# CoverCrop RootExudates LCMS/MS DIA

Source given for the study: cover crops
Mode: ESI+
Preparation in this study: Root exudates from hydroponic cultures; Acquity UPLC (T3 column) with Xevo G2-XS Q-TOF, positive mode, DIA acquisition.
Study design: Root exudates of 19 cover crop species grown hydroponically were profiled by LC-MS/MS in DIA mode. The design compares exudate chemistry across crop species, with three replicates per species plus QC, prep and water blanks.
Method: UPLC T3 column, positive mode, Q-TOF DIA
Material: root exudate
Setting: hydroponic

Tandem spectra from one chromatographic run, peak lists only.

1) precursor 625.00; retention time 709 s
201.047	123
228.233	999
229.236	160
279.094	138
283.263	85
310.311	609
311.315	133
411.309	156
455.276	103
455.334	181
457.292	216
458.297	61
499.361	93
534.376	62
548.392	268
549.396	83
554.371	354
554.872	205
555.374	81
563.503	59
573.470	59
587.414	59

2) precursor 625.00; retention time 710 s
201.047	154
228.233	999
229.236	152
279.094	158
283.263	111
310.311	570
311.314	126
411.308	186
455.276	110
455.334	314
456.338	73
457.292	226
458.296	63
499.360	175
534.377	118
543.388	113
548.393	272
549.396	81
554.371	388
554.873	217
555.372	85
587.413	76

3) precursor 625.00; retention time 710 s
201.047	187
228.232	999
229.236	139
279.094	213
283.263	182
310.311	583
311.314	126
411.307	263
455.276	148
455.334	516
456.337	131
457.292	296
499.360	372
534.376	221
543.386	199
548.392	320
549.395	98
554.370	532
554.872	308
555.372	127
563.504	92
587.412	119

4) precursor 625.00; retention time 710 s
201.047	301
228.233	999
229.236	149
279.094	345
283.263	303
310.311	569
411.308	356
455.276	237
455.334	870
456.338	214
457.293	476
499.361	758
500.364	196
534.376	372
543.386	375
548.392	420
549.396	138
554.371	849
554.872	501
555.372	212
563.503	134
587.412	170

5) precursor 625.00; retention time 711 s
201.047	365
228.233	568
279.094	404
283.264	292
290.190	137
310.311	340
411.308	268
455.276	296
455.334	893
456.338	229
457.293	496
457.348	147
499.361	878
500.364	205
534.377	419
543.387	462
548.392	312
554.371	999
554.873	583
555.372	236
563.503	155
587.413	142

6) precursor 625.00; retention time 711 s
100.076	145
201.047	393
228.233	243
279.094	403
283.264	236
290.191	156
310.311	150
411.308	158
455.276	302
455.334	677
456.338	163
457.293	478
457.346	146
499.361	790
500.364	189
534.376	313
543.386	351
548.392	242
554.371	999
554.873	611
555.373	283
563.503	161

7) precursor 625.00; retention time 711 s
100.076	138
201.047	384
279.094	402
283.264	135
290.191	131
443.334	113
455.277	307
455.334	389
457.293	472
457.346	134
458.297	130
471.364	135
499.360	533
500.364	125
523.360	118
534.376	205
543.386	228
548.392	188
554.371	999
554.872	563
555.375	245
563.503	167

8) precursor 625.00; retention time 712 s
100.076	150
201.047	370
279.094	369
290.191	130
455.276	286
455.333	189
457.294	499
457.345	142
458.296	140
471.365	142
499.360	293
523.361	159
543.387	122
548.392	186
554.370	999
554.873	583
555.374	240
559.131	226
560.131	115
562.409	145
563.504	177
577.519	130

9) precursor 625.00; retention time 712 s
100.076	147
124.087	118
201.047	442
279.094	453
443.334	134
455.277	263
457.294	555
457.348	132
458.296	148
471.364	177
499.360	152
523.360	180
548.392	165
554.370	999
554.873	576
555.374	232
559.132	631
560.133	293
561.130	209
562.409	244
563.502	178
577.519	118

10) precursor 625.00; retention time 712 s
100.076	113
124.087	99
201.047	278
267.000	93
279.094	320
281.052	96
455.276	186
457.293	407
457.346	95
458.296	107
471.365	141
523.360	140
554.370	684
554.871	399
555.373	138
559.131	999
560.132	476
561.130	340
562.130	108
562.406	230
563.409	94
563.503	138

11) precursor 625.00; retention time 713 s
100.076	64
201.047	187
266.999	102
279.094	201
281.051	94
283.264	72
355.069	98
455.277	100
457.294	222
457.348	55
458.298	62
471.365	83
554.371	345
554.872	201
555.371	76
559.131	999
560.132	493
561.130	346
562.130	120
562.407	172
563.411	58
563.504	73

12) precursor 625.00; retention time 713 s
201.047	113
207.033	57
267.000	100
279.094	110
281.052	90
283.264	54
355.070	98
455.277	71
457.293	137
458.296	41
471.365	51
554.371	216
554.873	120
555.374	43
559.132	999
560.132	488
561.130	352
562.131	118
562.408	147
563.129	41
563.410	45
563.504	51

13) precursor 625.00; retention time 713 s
201.047	91
207.033	55
267.000	99
279.094	90
281.052	96
283.264	53
355.070	99
371.101	36
455.278	62
457.293	109
471.363	39
494.566	43
554.370	158
554.872	89
559.131	999
560.132	496
561.130	351
562.130	118
562.407	139
563.129	42
563.410	46
563.503	40

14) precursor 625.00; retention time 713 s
201.047	84
207.033	60
223.064	32
267.000	103
279.094	87
281.052	102
283.264	37
355.070	96
371.102	33
455.277	63
457.293	92
494.566	62
554.371	127
554.873	68
559.132	999
560.132	490
561.130	361
562.131	122
562.408	160
563.130	42
563.409	53
563.505	33

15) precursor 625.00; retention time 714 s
201.047	73
207.032	52
267.000	100
279.094	83
281.052	95
355.070	92
356.072	32
371.102	37
455.277	59
457.293	94
494.567	72
523.360	35
554.371	117
554.872	63
559.131	999
560.132	487
561.130	354
562.130	124
562.408	157
563.128	42
563.410	48
563.502	34

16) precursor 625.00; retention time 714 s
201.047	91
207.033	59
267.000	103
279.094	97
281.052	97
355.070	95
356.071	32
371.102	37
455.277	72
457.292	102
494.566	74
523.361	66
554.371	123
554.872	63
559.131	999
560.132	484
561.130	353
562.130	124
562.408	149
563.128	42
563.409	48
563.503	38

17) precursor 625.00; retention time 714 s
100.076	36
201.047	107
207.033	60
267.000	109
279.094	114
281.052	102
355.071	108
371.102	41
455.277	85
457.293	135
494.567	75
523.361	124
554.370	128
554.873	80
559.132	999
560.132	477
561.130	362
562.131	127
562.407	119
563.129	44
563.408	37
563.503	44

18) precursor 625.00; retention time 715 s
100.076	48
201.047	155
207.033	51
267.000	95
279.094	158
281.052	97
355.069	91
455.277	109
457.292	181
494.566	79
523.361	213
524.363	54
548.391	61
554.370	157
554.872	95
559.131	999
560.132	488
561.130	350
562.131	123
562.408	80
563.503	62
577.520	52

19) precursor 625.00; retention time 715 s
100.076	80
201.047	220
267.000	100
279.094	225
281.052	86
355.070	93
443.334	74
455.278	156
457.293	269
458.296	76
494.567	89
523.361	290
524.365	82
548.393	213
554.370	220
554.872	121
559.132	999
560.132	476
561.130	342
562.130	115
563.505	91
577.519	72

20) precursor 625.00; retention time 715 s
100.076	141
124.087	113
201.046	388
210.149	112
279.093	401
355.070	110
443.334	123
455.277	282
457.292	514
458.296	145
518.417	141
523.361	394
524.363	106
548.392	720
549.395	232
554.370	345
554.873	202
559.131	999
560.132	472
561.130	362
563.503	158
577.519	141

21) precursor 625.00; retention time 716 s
100.076	156
124.088	109
201.047	369
210.148	159
279.094	413
301.076	105
427.340	116
443.334	120
455.277	284
457.293	567
458.296	135
518.417	192
523.361	243
548.392	999
549.395	305
554.371	302
554.872	167
559.131	450
560.132	224
561.129	160
563.502	149
577.519	136

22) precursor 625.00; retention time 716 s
100.076	129
201.047	331
210.149	163
279.094	366
301.076	97
310.310	85
315.158	89
427.339	93
443.336	101
455.278	241
457.293	480
458.296	120
487.361	82
518.418	210
523.361	130
548.392	999
549.395	324
554.371	213
554.871	118
559.132	166
563.503	129
577.519	117

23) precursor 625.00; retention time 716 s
95.086	109
100.076	165
124.088	99
201.047	321
210.149	181
279.094	356
290.191	97
301.077	100
310.311	142
315.158	103
418.330	133
427.339	119
443.334	106
455.278	264
457.293	529
458.297	138
518.418	228
548.392	999
549.395	303
554.371	216
563.503	134
577.520	125

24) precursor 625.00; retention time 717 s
95.086	170
100.076	237
124.087	149
135.118	174
201.047	490
210.149	237
279.094	528
301.076	154
310.312	269
315.158	150
418.330	245
427.339	175
455.277	370
457.293	693
458.296	190
518.419	270
548.392	999
549.395	329
554.369	236
563.503	212
577.520	181
603.445	167

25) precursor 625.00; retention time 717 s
95.086	254
97.101	265
100.076	329
121.101	253
135.117	247
201.046	705
210.149	293
275.274	253
279.093	786
310.311	451
418.329	398
427.339	333
455.276	515
457.292	999
458.296	264
518.417	345
548.392	830
549.395	282
554.370	344
563.503	300
577.517	277
603.444	426

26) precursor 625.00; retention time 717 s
95.086	257
100.076	324
121.101	256
124.088	229
135.117	289
201.047	728
210.149	248
275.275	250
279.094	808
310.311	506
418.331	352
427.339	428
455.277	454
457.293	999
458.296	273
518.418	257
548.392	420
554.370	308
559.418	333
563.503	281
577.519	284
603.445	734

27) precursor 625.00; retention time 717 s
95.086	243
100.076	316
135.117	237
201.047	713
279.094	791
310.310	369
383.314	349
418.330	232
427.340	611
443.334	225
455.278	419
457.293	879
458.296	254
471.365	283
515.391	357
554.371	261
559.419	581
562.409	318
563.504	282
577.519	294
603.445	999
604.448	350

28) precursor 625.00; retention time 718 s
100.076	268
124.087	174
133.087	174
201.047	613
279.094	624
310.311	211
383.313	486
427.340	656
443.333	199
455.277	312
457.292	726
458.296	208
471.365	427
515.392	515
554.371	197
559.418	777
560.421	224
562.408	346
563.502	245
577.519	239
603.444	999
604.446	329

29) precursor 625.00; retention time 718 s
100.076	210
133.087	198
201.047	699
279.094	703
383.313	685
427.339	943
428.343	219
443.336	214
455.277	236
457.293	705
458.296	195
471.365	769
472.370	201
515.391	824
516.395	283
559.418	999
560.421	342
562.408	382
563.503	243
577.519	232
603.444	975
604.449	322

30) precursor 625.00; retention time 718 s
100.076	174
133.086	156
201.047	474
276.175	154
279.094	518
383.313	660
427.339	999
428.343	242
455.277	191
457.292	599
458.296	152
471.365	934
472.369	233
515.392	972
516.398	303
559.418	943
560.421	283
562.409	307
563.503	179
577.519	204
603.444	706
604.447	226

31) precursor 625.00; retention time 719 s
100.076	138
133.086	129
201.047	358
276.175	145
279.094	374
383.314	523
427.339	977
428.343	235
455.278	135
457.292	448
458.296	132
471.366	999
472.369	252
515.392	910
516.396	263
559.418	738
560.421	207
562.409	206
563.504	165
577.519	169
603.444	400
604.448	127

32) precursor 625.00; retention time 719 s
100.076	125
133.087	99
201.047	349
276.175	140
279.094	393
383.313	401
427.339	920
428.343	217
443.335	101
455.278	108
457.292	367
458.297	108
471.366	999
472.370	255
515.392	832
516.396	236
559.418	495
560.422	150
562.408	139
563.504	129
577.517	133
603.445	238

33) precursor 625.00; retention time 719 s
100.076	128
124.087	102
201.047	316
276.175	136
279.094	311
383.314	313
427.339	922
428.343	213
443.334	109
455.278	96
457.292	352
458.298	97
471.366	999
472.369	245
515.392	710
516.396	195
559.418	359
560.422	107
562.408	100
563.503	144
577.518	145
603.443	128

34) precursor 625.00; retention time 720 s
100.076	118
124.088	123
201.047	410
276.175	137
279.094	419
301.075	103
383.313	257
427.340	941
428.343	212
443.335	123
455.277	136
457.293	384
458.297	110
471.366	999
472.370	260
515.392	629
516.396	187
523.474	106
559.419	276
563.505	183
577.518	190
603.446	104

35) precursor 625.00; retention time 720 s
100.076	201
124.087	188
201.047	588
276.175	150
279.094	591
383.314	250
427.339	900
428.344	227
443.333	179
455.277	201
457.293	594
458.296	158
471.366	999
472.368	247
487.360	141
515.392	593
516.396	142
523.472	141
559.418	246
563.504	228
577.518	249
605.407	160

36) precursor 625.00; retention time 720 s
98.963	198
100.077	328
124.087	252
201.047	953
279.094	999
301.076	249
383.313	213
427.339	886
428.342	207
443.335	278
455.278	297
457.293	878
457.348	211
458.297	246
471.366	951
472.369	229
515.391	541
523.472	224
559.419	240
563.503	334
577.519	400
605.405	250

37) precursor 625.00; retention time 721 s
100.076	330
124.087	267
201.047	999
279.094	973
280.097	183
284.295	347
301.076	213
383.313	192
427.339	575
443.334	269
455.277	327
457.293	918
457.349	238
458.295	236
471.364	610
487.358	210
515.391	363
523.473	231
551.504	192
563.503	379
577.518	405
605.406	300

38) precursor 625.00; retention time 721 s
98.961	182
100.076	356
124.087	280
201.047	903
279.094	999
280.097	175
284.295	708
301.076	209
427.339	356
443.336	274
455.278	295
457.293	860
457.347	185
458.296	234
471.367	402
487.361	191
515.392	206
523.473	244
563.503	365
577.519	390
583.391	181
605.408	310

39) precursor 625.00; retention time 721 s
100.076	225
124.088	215
201.047	865
279.094	802
280.098	151
284.296	999
285.299	180
301.076	196
427.338	191
443.335	189
455.278	253
457.293	705
457.351	174
458.298	219
471.367	202
487.360	164
523.473	172
563.504	270
577.519	318
583.390	198
605.407	259
605.906	162

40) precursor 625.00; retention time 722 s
98.962	100
100.076	197
124.088	125
201.047	469
279.094	503
284.295	999
285.298	176
301.075	112
375.323	101
443.333	143
455.277	180
457.293	464
457.349	121
458.296	114
487.361	118
523.473	144
551.504	106
563.504	186
577.519	209
583.392	151
605.408	199
605.907	108

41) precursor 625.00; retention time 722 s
100.076	163
124.087	126
201.047	455
279.094	497
280.098	89
284.295	999
285.299	192
301.076	129
375.324	92
443.335	123
455.277	155
457.293	407
457.349	89
458.295	102
487.361	108
523.471	133
563.503	163
577.519	197
578.523	89
583.391	165
605.407	190
605.908	111

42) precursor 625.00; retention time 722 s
100.077	178
124.088	138
201.047	447
279.094	457
284.296	999
285.299	177
301.076	118
443.334	121
455.278	181
457.293	418
457.349	102
458.296	114
487.361	111
501.372	93
523.473	143
551.504	98
563.503	184
577.519	207
583.391	196
583.892	110
605.406	190
605.908	109

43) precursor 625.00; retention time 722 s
100.076	224
124.087	178
201.047	568
279.094	622
284.295	999
285.299	195
301.075	153
315.157	129
439.321	181
443.335	168
455.279	226
457.293	542
457.349	139
458.297	140
487.361	138
523.471	180
563.504	242
577.519	293
583.393	356
583.892	182
605.406	271
605.907	149

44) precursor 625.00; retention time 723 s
98.962	212
100.076	336
124.088	282
201.047	970
279.094	956
284.295	999
301.076	223
439.321	326
443.334	264
455.279	346
457.293	840
457.348	221
458.296	214
487.361	224
523.473	285
534.378	243
563.503	372
577.519	435
583.392	576
583.894	343
605.406	420
605.906	228

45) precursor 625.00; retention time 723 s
100.076	325
124.087	242
201.047	999
279.094	975
284.294	502
301.075	219
315.158	212
383.312	226
439.320	268
443.333	245
455.276	307
457.293	775
458.297	214
523.471	322
534.376	292
562.408	320
563.504	390
577.519	443
583.392	711
583.894	407
605.404	389
605.907	223

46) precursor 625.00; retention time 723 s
100.076	367
124.088	311
201.047	967
279.094	999
284.295	248
301.076	239
383.313	314
443.334	283
455.277	327
457.292	799
457.350	222
523.471	331
534.377	475
562.408	526
563.409	209
563.504	368
577.519	425
583.391	865
583.893	509
584.395	244
605.406	442
605.905	235

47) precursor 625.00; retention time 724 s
100.076	371
124.087	301
201.046	895
279.094	971
301.076	226
383.313	247
443.334	285
455.278	268
457.294	826
457.351	201
523.470	321
534.376	621
535.375	260
562.407	742
563.413	253
563.503	405
577.519	467
583.391	999
583.893	559
584.396	243
605.406	441
605.907	218

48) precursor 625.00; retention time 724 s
100.076	308
124.087	223
201.047	837
279.094	902
301.075	199
383.313	255
443.335	240
455.276	232
457.292	654
523.471	313
534.377	650
535.374	263
555.372	193
562.407	791
563.411	280
563.503	324
576.421	220
577.518	360
583.392	999
583.892	557
584.395	264
605.405	372

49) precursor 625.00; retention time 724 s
100.076	264
124.087	249
201.046	737
279.093	784
383.314	230
443.334	219
455.277	217
457.292	598
523.471	269
534.377	520
535.372	261
548.392	229
555.370	191
562.407	742
563.410	281
563.503	290
576.420	194
577.519	338
583.391	999
583.893	629
584.393	218
605.405	304

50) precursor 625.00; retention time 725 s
100.076	234
124.087	190
201.047	650
279.094	726
383.314	214
443.334	189
457.292	486
457.351	170
523.472	258
534.377	305
548.392	332
555.367	161
562.408	584
563.409	205
563.502	245
576.422	178
577.519	311
583.392	999
583.894	655
584.395	244
605.405	279
605.906	152

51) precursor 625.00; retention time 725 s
100.076	211
124.087	172
201.047	563
279.094	623
383.313	203
427.315	172
443.334	176
457.292	451
516.401	170
523.472	231
534.377	176
548.392	509
549.392	168
555.367	150
562.407	393
563.502	228
576.421	201
577.518	269
583.392	999
583.893	622
584.396	244
605.405	248

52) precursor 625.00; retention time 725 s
100.076	195
124.087	171
201.047	567
279.094	584
334.312	188
383.313	146
427.315	220
443.335	175
457.293	383
509.346	140
516.402	166
523.472	215
548.392	606
549.394	202
562.409	209
563.503	220
576.420	268
577.520	249
583.392	999
583.894	601
584.395	231
605.406	193

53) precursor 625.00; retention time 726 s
100.076	169
124.087	166
201.047	556
279.094	563
301.076	143
334.310	201
427.315	217
443.334	153
457.293	377
509.345	154
516.403	147
519.311	130
523.471	195
548.392	664
549.395	217
563.504	209
576.420	306
577.519	240
583.391	999
583.893	626
584.394	208
605.406	188

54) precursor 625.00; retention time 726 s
100.077	164
124.087	132
201.047	521
279.094	538
301.076	113
334.311	147
427.316	175
443.334	126
457.292	326
509.345	161
519.313	106
523.472	192
540.461	153
548.391	540
549.394	184
563.503	155
576.420	315
577.519	225
583.391	999
583.893	626
584.394	232
605.406	143

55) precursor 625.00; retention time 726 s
100.077	163
124.087	135
201.047	422
279.094	483
301.076	106
427.317	154
443.335	122
457.293	302
457.351	103
509.345	118
523.472	164
540.462	153
548.393	347
549.396	111
563.504	171
576.418	340
577.423	112
577.519	191
583.393	999
583.894	619
584.396	228
605.407	126

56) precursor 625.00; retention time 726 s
100.076	155
124.087	120
133.087	88
201.046	389
242.249	99
279.094	397
298.311	91
427.316	124
443.333	111
457.294	264
457.349	86
523.472	183
540.461	126
548.392	186
563.502	150
576.418	241
577.423	85
577.519	186
583.392	999
583.893	622
584.396	246
605.407	133

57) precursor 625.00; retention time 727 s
100.076	148
124.087	127
201.047	422
242.248	127
279.094	427
301.076	89
324.327	91
427.317	96
443.335	118
457.292	240
457.349	95
487.359	92
523.472	161
540.462	86
548.392	93
563.502	150
576.421	178
577.518	201
583.392	999
583.893	593
584.395	234
605.406	103

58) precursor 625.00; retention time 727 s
100.076	139
124.087	115
201.047	435
242.249	157
279.094	447
280.098	95
301.075	95
324.326	120
427.316	92
443.335	126
457.293	210
457.350	86
469.350	99
487.359	91
523.471	169
537.378	124
563.503	140
576.421	196
577.519	200
583.392	999
583.893	629
584.395	234

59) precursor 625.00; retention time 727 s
100.076	129
124.087	126
201.047	408
242.248	189
279.094	415
280.098	80
301.075	94
324.327	154
427.317	102
443.334	109
457.293	199
457.350	81
469.350	149
513.376	86
523.471	151
537.377	120
563.504	152
576.421	185
577.520	187
583.391	999
583.894	625
584.395	253

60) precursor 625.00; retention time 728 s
100.076	139
124.087	121
133.087	83
201.047	383
242.249	240
279.094	405
301.076	101
324.327	182
427.319	108
443.335	125
457.294	202
469.350	164
487.359	80
513.377	113
523.473	155
537.378	121
563.503	142
576.422	200
577.520	206
583.392	999
583.894	618
584.395	233
